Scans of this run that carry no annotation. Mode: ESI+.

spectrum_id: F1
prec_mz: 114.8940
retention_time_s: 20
Mz: [96.081, 91.058, 79.054, 72.081, 69.070]
relInt: [55, 25, 81, 100, 56]

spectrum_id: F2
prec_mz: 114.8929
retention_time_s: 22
Mz: [96.080, 79.054, 74.096, 74.060, 72.081, 69.070]
relInt: [66, 75, 35, 27, 100, 34]

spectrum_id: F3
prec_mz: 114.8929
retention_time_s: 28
Mz: [96.081, 85.039, 79.054, 72.081]
relInt: [64, 25, 100, 89]

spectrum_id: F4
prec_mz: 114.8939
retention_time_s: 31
Mz: [97.065, 96.081, 91.057, 79.054, 73.065, 72.081, 69.070]
relInt: [31, 53, 36, 73, 27, 100, 37]

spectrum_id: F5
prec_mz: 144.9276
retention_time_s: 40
Mz: [133.867, 121.966, 103.955, 62.929]
relInt: [6, 100, 10, 34]

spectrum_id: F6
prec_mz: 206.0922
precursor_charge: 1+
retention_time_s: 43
Mz: [179.034, 165.050, 160.045, 142.034, 138.992, 137.029, 124.024, 123.964, 119.019, 109.005, 101.008, 82.998, 64.984]
relInt: [10, 10, 18, 100, 45, 15, 11, 31, 97, 5, 51, 12, 6]

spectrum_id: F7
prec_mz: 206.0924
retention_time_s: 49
Mz: [165.050, 160.045, 142.034, 138.992, 137.029, 124.024, 123.964, 119.019, 104.949, 101.008, 82.998, 75.995]
relInt: [15, 15, 100, 9, 17, 17, 12, 93, 4, 55, 13, 4]

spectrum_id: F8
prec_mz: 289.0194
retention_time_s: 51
Mz: [289.019, 266.033, 260.804, 248.022, 233.069, 130.139, 103.951, 98.975, 65.088]
relInt: [15, 7, 6, 24, 6, 6, 100, 12, 6]

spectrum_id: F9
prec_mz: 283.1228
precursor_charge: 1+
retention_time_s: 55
Mz: [283.122, 151.080, 150.077, 94.040]
relInt: [18, 98, 100, 1]

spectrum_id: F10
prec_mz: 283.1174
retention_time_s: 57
Mz: [151.080, 150.077, 94.040, 85.028]
relInt: [95, 100, 1, 1]

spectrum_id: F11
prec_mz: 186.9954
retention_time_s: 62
Mz: [112.895, 104.992, 88.021, 80.014]
relInt: [10, 100, 8, 6]

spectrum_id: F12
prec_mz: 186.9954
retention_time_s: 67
Mz: [130.159, 123.112, 112.895, 104.992]
relInt: [6, 7, 8, 100]

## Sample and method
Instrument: Thermo Fusion
Method: positive ion mode
Material: metabolite standards
Run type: standard
Data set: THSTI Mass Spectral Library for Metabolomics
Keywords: metabolomics, standards
